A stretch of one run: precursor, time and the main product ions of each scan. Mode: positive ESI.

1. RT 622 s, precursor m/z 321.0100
121.029 999
84.960 759
268.978 385
219.174 294
102.971 206
269.973 175
91.055 161
56.965 152

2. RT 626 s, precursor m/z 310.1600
180.030 999
123.024 443
287.025 282
84.960 223
204.089 134
57.070 87
181.086 86
62.982 83
124.027 81
181.014 77

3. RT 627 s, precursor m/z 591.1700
121.029 999
503.149 512
409.109 160
504.150 85
362.041 47
330.689 45
279.079 41
317.344 41
344.740 40
266.882 39

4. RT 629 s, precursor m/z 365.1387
203.053 999
320.294 728
185.042 324
121.029 128
126.053 98
62.982 89
80.082 52

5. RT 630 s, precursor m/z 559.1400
121.029 999
62.982 127
409.109 125
445.459 83
479.194 80
535.795 76
72.986 71
503.149 68
219.909 68
116.922 62

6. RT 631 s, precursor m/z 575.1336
121.029 999
503.150 386
409.107 160
531.145 82
185.115 78
504.153 31

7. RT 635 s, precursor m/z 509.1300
121.029 999
409.107 652
491.115 320
509.126 193
62.982 109
195.981 107
99.008 106
455.335 100
123.024 99
124.976 92

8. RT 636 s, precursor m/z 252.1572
252.158 999
219.048 828
141.001 531
95.049 414
220.051 341
142.004 86
221.044 52
234.114 45
53.039 39
96.053 28

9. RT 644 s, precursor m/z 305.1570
121.029 999
213.055 336
285.027 70
204.088 53
149.023 27

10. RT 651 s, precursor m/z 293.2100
123.024 999
293.210 312
165.019 164
197.060 147
121.029 135
253.076 91
149.024 81
197.013 71
122.032 70
57.070 64

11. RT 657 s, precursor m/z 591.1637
121.029 999
503.151 537
409.110 159
62.982 51
276.871 38
122.032 35
117.139 33

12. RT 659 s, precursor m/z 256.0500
194.010 999
256.047 173
165.978 42
195.012 36
136.022 24

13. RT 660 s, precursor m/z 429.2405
123.024 999
121.029 913
411.102 384
334.080 336
122.032 290
309.278 208
410.111 208
333.077 126
62.982 121
412.110 103

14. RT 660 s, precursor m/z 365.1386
203.053 999
320.296 940
185.043 474
121.029 95
156.948 86
197.060 79
333.206 78
62.982 77
126.053 67
241.238 61

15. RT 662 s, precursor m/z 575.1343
121.029 999
503.150 431
409.107 138
185.116 78
531.147 69
504.154 35
62.982 34
156.949 22

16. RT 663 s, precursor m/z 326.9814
89.060 999
133.086 443
326.983 264
98.984 187
121.029 111
215.072 44
57.070 44
177.112 38
149.060 37
62.982 36

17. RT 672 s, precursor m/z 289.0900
121.029 999
289.087 215
90.977 61
57.070 43
106.087 42
62.982 42
195.044 41
88.076 26
227.201 25
122.032 24

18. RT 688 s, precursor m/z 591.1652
121.029 999
503.149 505
409.109 170
89.060 61
62.982 61
420.208 54
156.948 53
501.834 50
559.142 50
194.105 40

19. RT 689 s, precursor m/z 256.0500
194.010 999
256.046 165
165.978 60
195.013 37
57.070 35
88.076 23
69.070 21

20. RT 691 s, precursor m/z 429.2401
123.024 999
121.029 733
411.103 404
122.032 347
410.111 260
334.080 184
98.984 170
333.079 89
62.982 88
335.083 84

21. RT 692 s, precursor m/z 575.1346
121.029 999
503.151 373
409.107 178
531.143 104
185.115 96
62.982 39
504.151 35
156.949 30
300.721 24
341.257 23

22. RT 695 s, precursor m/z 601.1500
121.029 999
409.109 527
62.982 150
156.949 112
302.028 89
132.988 89
301.196 82
180.137 81
432.519 77
231.740 68

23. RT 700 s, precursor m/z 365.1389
320.295 999
203.053 640
185.042 328
126.053 139
62.982 85
307.272 80
262.215 68
57.070 54
156.948 53
347.187 45

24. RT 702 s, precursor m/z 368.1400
197.060 999
322.310 320
368.137 306
198.063 195
62.982 110
323.314 105
156.949 58
335.184 46
181.918 33
57.070 32

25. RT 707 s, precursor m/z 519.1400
121.029 999
519.148 519
62.982 308
409.108 301
333.077 290
137.024 158
213.054 140
156.949 113
135.044 89
313.859 77

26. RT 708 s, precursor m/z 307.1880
307.189 999
121.029 705
213.055 231
285.028 192
204.088 117
57.070 47
62.982 43
180.045 37
178.014 22
149.023 19

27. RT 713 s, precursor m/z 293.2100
293.209 999
123.024 928
165.018 213
121.029 147
197.060 133
149.024 102
143.047 93
122.032 66
62.982 61
198.064 54

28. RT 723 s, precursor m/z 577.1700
577.166 999
409.109 570
121.029 326
185.115 305
195.044 188
186.118 144
62.982 96
89.060 69
414.270 39
156.949 34

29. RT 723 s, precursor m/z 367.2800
197.060 999
367.284 458
322.311 382
198.064 100
284.296 77
156.949 63
62.982 57
321.299 43
141.070 33
335.184 29

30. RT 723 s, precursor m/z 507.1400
123.024 999
121.029 341
507.135 193
475.352 134
122.032 103
412.106 90
411.103 89
156.949 61
62.982 60
124.028 60

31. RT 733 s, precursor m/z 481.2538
413.267 999
301.142 144
414.271 124
189.017 56
90.092 55
90.977 41
89.060 41
62.982 31
171.005 29
74.061 25

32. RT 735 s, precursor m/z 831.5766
413.268 999
441.299 838
301.142 131
414.271 80
442.303 76
189.017 47
171.006 45
315.157 43

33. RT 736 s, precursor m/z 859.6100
441.298 999
413.269 665
469.329 662
184.980 92
442.302 59
414.273 55
725.817 54
189.015 50
301.144 49
329.175 47

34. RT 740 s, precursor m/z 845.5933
413.267 999
455.314 798
301.141 131
414.272 88
456.316 87
189.017 57
171.006 30
62.982 20

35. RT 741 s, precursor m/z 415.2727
415.273 999
302.145 607
301.141 275
189.016 208
171.006 143
303.147 132
190.020 122
172.009 85
60.045 54
396.420 29

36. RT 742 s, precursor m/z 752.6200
413.267 999
414.272 221
301.141 117
62.982 93
227.201 93
59.050 90
80.948 36
184.979 34
363.255 29
118.972 26

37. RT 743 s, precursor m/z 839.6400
449.361 999
413.267 931
394.349 271
59.050 266
414.271 259
448.349 240
393.299 227
447.345 199
62.982 112
301.142 80

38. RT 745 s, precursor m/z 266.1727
266.173 999
62.982 266
198.996 31
98.984 13
170.964 10
248.165 10
119.008 9
234.147 8
80.948 7

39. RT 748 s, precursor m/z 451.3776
451.377 999
60.081 365
62.982 27
60.056 19
61.085 17
156.949 11
184.980 11

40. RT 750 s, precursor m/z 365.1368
320.295 999
203.053 449
365.141 329
185.043 183
62.982 139
126.053 109
184.980 107
307.273 90
262.214 83
170.965 77

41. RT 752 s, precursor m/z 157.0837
62.982 999
157.084 553
58.066 80
102.091 61
97.065 43
69.071 30
97.101 29
95.049 25
55.055 24
83.086 24

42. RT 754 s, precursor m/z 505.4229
121.029 999
505.424 827
123.024 220
411.105 164
62.982 153
184.980 102
122.032 78
227.201 78
135.040 61
60.081 30

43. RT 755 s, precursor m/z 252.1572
252.158 999
184.980 478
219.048 246
141.001 128
95.049 122
220.051 113
62.982 105
234.149 41
196.060 28
142.004 26

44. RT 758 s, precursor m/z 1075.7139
413.267 999
685.438 735
686.443 105
414.270 91
301.141 88
189.016 31

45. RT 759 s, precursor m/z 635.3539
413.267 999
62.982 241
250.179 156
184.981 73
301.143 71
89.060 67
156.948 66
414.270 58
171.005 51
71.086 41

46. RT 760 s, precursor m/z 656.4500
266.173 999
62.982 319
267.060 244
413.269 157
80.948 59
60.056 41
156.949 39
414.268 35
520.360 33
89.060 33

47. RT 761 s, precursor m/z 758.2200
299.062 999
91.058 587
167.056 499
359.030 317
239.096 315
225.044 252
149.045 170
355.071 149
73.047 146
281.052 100

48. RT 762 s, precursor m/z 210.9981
62.982 999
210.998 106
95.086 27
192.101 25
109.101 24
165.092 20

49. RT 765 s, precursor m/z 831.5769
413.268 999
441.299 798
301.142 120
414.270 95
62.982 71
442.305 38
171.005 37
80.948 28
315.155 27
184.981 26

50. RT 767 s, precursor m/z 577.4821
577.481 999
185.115 837
186.119 359
62.982 215
89.060 167
156.949 110
414.271 107
409.108 88
121.029 53
187.120 42

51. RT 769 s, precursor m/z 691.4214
413.268 999
301.142 643
62.982 130
301.076 127
309.281 48
301.173 47
156.948 44
414.271 40
184.981 40
118.972 29

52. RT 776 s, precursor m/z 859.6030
469.330 999
413.267 991
62.982 295
80.948 134
468.321 131
467.318 92
301.140 90
189.016 86
81.034 82
329.175 81

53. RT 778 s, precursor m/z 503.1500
121.029 999
503.150 334
409.108 178
62.982 55
184.980 28
122.032 24
100.112 22

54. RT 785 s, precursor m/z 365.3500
320.295 999
365.353 666
203.053 476
284.295 240
62.982 198
185.043 181
184.980 116
333.204 103
321.298 80
307.272 67

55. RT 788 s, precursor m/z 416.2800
303.147 999
302.144 674
62.982 482
184.980 296
89.060 252
242.939 245
171.005 234
190.019 229
189.016 187
191.021 177

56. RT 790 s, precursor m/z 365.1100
320.295 999
365.106 533
203.053 438
185.042 185
62.982 137
184.980 93
333.203 79
307.273 71
262.214 51
319.284 51

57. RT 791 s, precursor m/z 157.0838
62.982 999
157.084 431
58.066 51
97.065 41
111.969 41
102.091 37
142.938 26
92.900 25
129.979 24
111.081 22

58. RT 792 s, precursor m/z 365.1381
320.295 999
203.053 466
365.141 353
185.042 216
62.982 205
333.204 106
307.271 81
184.980 76
126.053 69
262.214 63

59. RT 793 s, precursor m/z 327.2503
327.251 999
89.060 453
133.086 220
184.980 118
62.982 115
242.939 32
267.060 31
177.112 28
80.948 28
156.948 26

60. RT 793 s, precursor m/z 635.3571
413.268 999
62.982 205
301.141 155
414.272 134
250.178 124
184.980 64
245.043 60
133.086 57
89.060 51
57.070 47

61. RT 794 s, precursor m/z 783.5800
393.299 999
413.268 445
62.982 131
80.948 54
100.112 52
394.302 51
301.142 48
195.034 42
148.983 33
550.787 31

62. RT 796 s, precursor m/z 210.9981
62.982 999
210.998 122
81.070 38
192.066 33
192.102 31
109.101 29
95.086 26
137.097 25
165.091 23
164.107 22

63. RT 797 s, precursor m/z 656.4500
266.173 999
267.061 258
62.982 247
413.268 146
156.949 66
80.948 59
348.991 39
234.009 33
89.060 32
314.098 31

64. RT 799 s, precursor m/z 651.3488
261.074 999
413.267 527
62.982 359
156.949 156
80.948 84
261.105 73
184.980 72
301.141 69
89.060 65
455.819 61

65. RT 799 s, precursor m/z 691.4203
413.267 999
301.141 626
62.982 203
414.272 125
301.075 113
156.949 50
184.981 45
80.948 34
149.872 28
51.923 21

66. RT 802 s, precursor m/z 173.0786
173.079 999
159.013 113
113.964 108
131.974 57
130.982 32
144.998 24
116.966 21
72.937 15
159.969 15
141.959 12

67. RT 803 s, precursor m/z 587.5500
587.549 999
62.982 223
80.948 182
156.949 67
89.060 54
82.945 54
184.980 49
413.263 48
133.086 47
283.263 43

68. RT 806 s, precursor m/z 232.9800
62.982 999
151.033 278
232.981 103
126.128 89
215.030 74
132.987 44
149.060 42
83.086 34
118.972 33
80.948 27

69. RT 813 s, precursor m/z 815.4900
425.215 999
365.195 223
62.982 174
80.948 50
281.134 46
156.949 34
267.059 31
148.983 31
195.112 22

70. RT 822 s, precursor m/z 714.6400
121.029 999
62.982 435
156.949 272
143.017 81
80.948 65
341.316 53
712.999 53
184.980 51
85.998 41
139.104 41

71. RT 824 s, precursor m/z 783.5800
393.298 999
413.266 397
100.112 271
62.982 211
156.949 65
394.302 53
414.268 41
80.948 40
704.219 32
83.086 31

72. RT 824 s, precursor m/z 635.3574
413.267 999
62.982 275
156.949 243
250.178 149
301.140 67
89.060 57
184.980 55
245.079 52
80.948 46
414.272 37

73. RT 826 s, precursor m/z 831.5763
413.267 999
441.299 843
62.982 135
301.140 99
156.949 98
414.272 46
442.299 44
80.948 33
720.178 28
328.364 26

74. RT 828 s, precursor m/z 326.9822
89.060 999
133.086 476
62.982 400
156.949 278
326.982 259
184.980 98
154.969 91
98.984 88
177.113 84
214.991 77

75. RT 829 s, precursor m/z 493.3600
250.178 999
266.173 570
156.949 268
62.982 237
103.062 208
461.337 61
100.112 57
57.070 36
184.980 33
251.182 32

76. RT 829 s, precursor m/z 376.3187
376.320 999
156.949 829
62.982 790
318.938 397
184.980 173
264.965 148
305.157 142
333.153 141
80.948 124
290.908 107

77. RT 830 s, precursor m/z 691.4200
413.267 999
301.140 587
62.982 271
156.949 257
301.075 59
414.273 50
89.060 38
381.056 37
438.007 35
458.070 35

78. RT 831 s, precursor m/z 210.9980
62.982 999
210.998 99
192.066 45
192.102 42
81.070 29
95.086 29
91.054 26
165.091 25
156.949 24
98.984 22

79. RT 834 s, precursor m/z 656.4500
266.173 999
62.982 399
156.949 174
413.268 115
80.948 57
267.060 52
89.060 40
109.102 35
356.733 32
76.107 32

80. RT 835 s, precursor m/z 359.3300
240.233 999
62.982 380
156.949 200
80.948 99
184.980 96
272.973 81
344.976 74
359.327 65
241.237 64
232.981 56

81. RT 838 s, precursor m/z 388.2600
89.060 999
133.086 569
156.949 309
62.982 238
177.112 180
371.229 160
268.264 108
184.981 67
87.044 49
80.948 41

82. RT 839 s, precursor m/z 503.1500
121.029 999
503.150 344
409.108 199
156.949 64
62.982 59
100.112 28
111.044 27
410.113 25

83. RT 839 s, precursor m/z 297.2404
62.982 999
156.949 629
297.240 602
184.980 288
224.973 149
210.957 110
265.142 79
184.944 68
170.965 67
196.941 66

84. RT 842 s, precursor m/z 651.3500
261.073 999
62.982 539
156.949 500
413.267 437
118.972 63
133.983 53
234.758 49
523.419 47
115.934 45
80.948 44

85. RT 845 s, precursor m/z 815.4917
425.215 999
62.982 236
365.194 136
156.949 40
121.029 31
168.213 30
80.948 29
69.988 29

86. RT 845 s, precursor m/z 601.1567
62.982 999
156.949 564
210.998 338
89.060 128
210.111 125
121.029 123
229.002 118
133.086 69
287.303 65
52.962 42

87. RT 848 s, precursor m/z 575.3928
185.115 999
413.268 141
62.982 109
156.949 66
121.029 46
186.119 35

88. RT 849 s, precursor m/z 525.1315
62.982 999
156.949 418
413.269 382
134.967 373
74.097 212
525.132 135
164.877 33
121.029 32
89.060 30
301.139 30

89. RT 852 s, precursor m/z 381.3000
156.949 999
62.982 732
320.296 488
381.299 469
290.909 160
89.060 76
80.948 71
184.980 35
170.965 31
57.070 28

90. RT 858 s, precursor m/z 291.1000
121.029 999
62.982 881
156.949 772
291.102 553
197.060 418
236.935 317
182.960 268
89.060 94
259.116 90
232.980 81

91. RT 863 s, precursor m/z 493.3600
250.178 999
266.173 560
103.062 439
62.982 239
156.949 171
255.019 53
254.022 45
60.056 42
461.335 34
235.008 34

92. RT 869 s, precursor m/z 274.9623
188.962 999
174.946 636
144.998 415
105.034 304
202.978 299
214.935 250
228.949 218
174.992 181
62.982 164
130.982 123

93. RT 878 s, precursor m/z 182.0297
149.024 999
159.014 861
105.963 756
84.960 524
163.039 501
164.071 189
136.076 167
130.982 157
144.998 130
102.970 123

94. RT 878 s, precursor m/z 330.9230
244.923 999
144.998 729
230.908 439
130.982 356
202.913 347
262.934 327
201.061 293
84.960 290
212.201 259
230.984 230

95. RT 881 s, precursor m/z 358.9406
204.950 999
218.966 730
222.961 326
240.232 243
236.977 197
344.978 155
159.014 147
190.935 95
186.940 57
215.071 55

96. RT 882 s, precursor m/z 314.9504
214.934 999
228.950 736
232.945 572
246.961 505
84.960 293
204.950 215
282.994 209
200.919 196
159.013 96
218.930 87

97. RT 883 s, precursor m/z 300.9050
174.946 999
246.932 890
194.010 349
214.934 322
268.979 301
160.930 284
228.921 225
232.946 211
228.949 198
232.916 195

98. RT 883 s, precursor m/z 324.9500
238.952 999
297.065 363
208.928 334
252.968 227
197.892 226
224.935 204
192.911 157
215.902 153
210.921 114
84.960 87

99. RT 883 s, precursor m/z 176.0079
161.010 999
132.979 321
118.963 227
146.995 213
98.960 145
84.960 119
117.980 116
100.959 114
116.973 94
158.994 92

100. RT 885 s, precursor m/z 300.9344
174.946 999
246.931 949
214.934 402
194.010 401
160.930 364
268.979 344
228.950 259
232.945 247
232.914 237
84.960 231

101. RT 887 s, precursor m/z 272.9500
216.928 999
159.014 876
202.912 568
230.944 382
220.923 350
244.960 345
228.965 275
234.939 266
258.902 177
214.949 176

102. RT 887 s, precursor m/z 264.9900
264.988 999
250.972 960
222.941 734
208.924 532
251.972 519
164.916 330
182.927 320
194.909 316
223.941 287
209.924 279

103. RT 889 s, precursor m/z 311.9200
215.902 999
197.891 955
213.886 883
159.014 853
180.889 782
285.983 398
282.880 328
195.876 308
144.998 268
130.982 257

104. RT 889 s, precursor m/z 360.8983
216.928 999
203.904 518
202.912 492
234.939 239
220.924 214
180.889 118
129.018 95
206.947 94
159.014 85
84.960 83

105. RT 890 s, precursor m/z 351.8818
213.886 999
197.891 984
180.888 746
215.902 736
292.994 362
195.876 323
211.907 253
234.895 235
192.911 230
283.892 222

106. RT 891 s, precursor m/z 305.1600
305.157 999
216.928 295
159.014 201
244.959 160
228.965 158
202.912 124
230.944 105
84.960 83
234.938 80
218.925 70

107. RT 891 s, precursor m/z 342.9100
202.912 999
216.928 796
220.923 618
242.897 442
260.907 412
226.902 297
234.939 268
240.233 134
130.982 118
202.957 77

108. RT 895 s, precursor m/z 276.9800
216.928 999
244.923 989
202.912 620
230.908 539
220.923 446
230.943 440
197.891 412
234.939 323
215.902 309
262.932 304

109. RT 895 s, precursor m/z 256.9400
242.928 999
200.917 752
218.928 490
228.912 479
214.933 475
194.010 329
243.926 220
246.922 215
232.944 173
84.960 172

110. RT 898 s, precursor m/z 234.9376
219.876 999
197.892 890
180.963 799
215.903 646
55.935 585
180.889 416
213.887 367
201.866 363
90.948 360
192.911 348

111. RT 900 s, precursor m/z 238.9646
224.965 999
184.962 647
166.952 429
159.014 289
190.949 281
136.905 281
224.930 217
89.060 203
55.935 179
200.917 154

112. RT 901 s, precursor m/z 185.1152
185.115 999
109.959 322
113.964 314
154.871 270
72.938 186
131.975 170
144.998 149
108.961 108
143.003 104
161.009 90

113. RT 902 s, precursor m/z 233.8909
219.876 999
197.891 662
215.902 578
55.935 516
213.887 429
180.888 387
201.864 334
225.886 303
204.950 280
72.938 177

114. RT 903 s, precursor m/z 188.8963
174.991 999
56.965 619
84.960 497
146.994 405
128.071 250
158.873 241
55.935 227
144.998 206
150.969 206
131.974 205

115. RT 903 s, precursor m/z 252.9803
238.951 999
224.936 342
216.928 312
220.955 242
210.921 221
196.904 214
230.944 200
237.954 135
239.951 114
214.915 86

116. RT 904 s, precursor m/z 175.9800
161.010 999
132.979 300
118.963 239
146.994 205
158.994 107
113.964 101
117.980 78
116.973 65
162.014 62
114.966 57

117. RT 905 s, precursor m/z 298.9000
266.983 999
252.967 606
202.912 459
244.922 425
224.936 325
230.907 240
210.920 228
220.923 225
238.952 130
216.928 126

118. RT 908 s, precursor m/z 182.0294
159.014 999
130.982 183
144.998 149
116.966 144
156.998 89
105.963 66
158.017 57
149.024 47
160.014 36
84.960 35

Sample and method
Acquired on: Q Exactive
Run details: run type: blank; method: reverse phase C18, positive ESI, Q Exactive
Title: ABX 3D Mouse Plates 1-16
Repository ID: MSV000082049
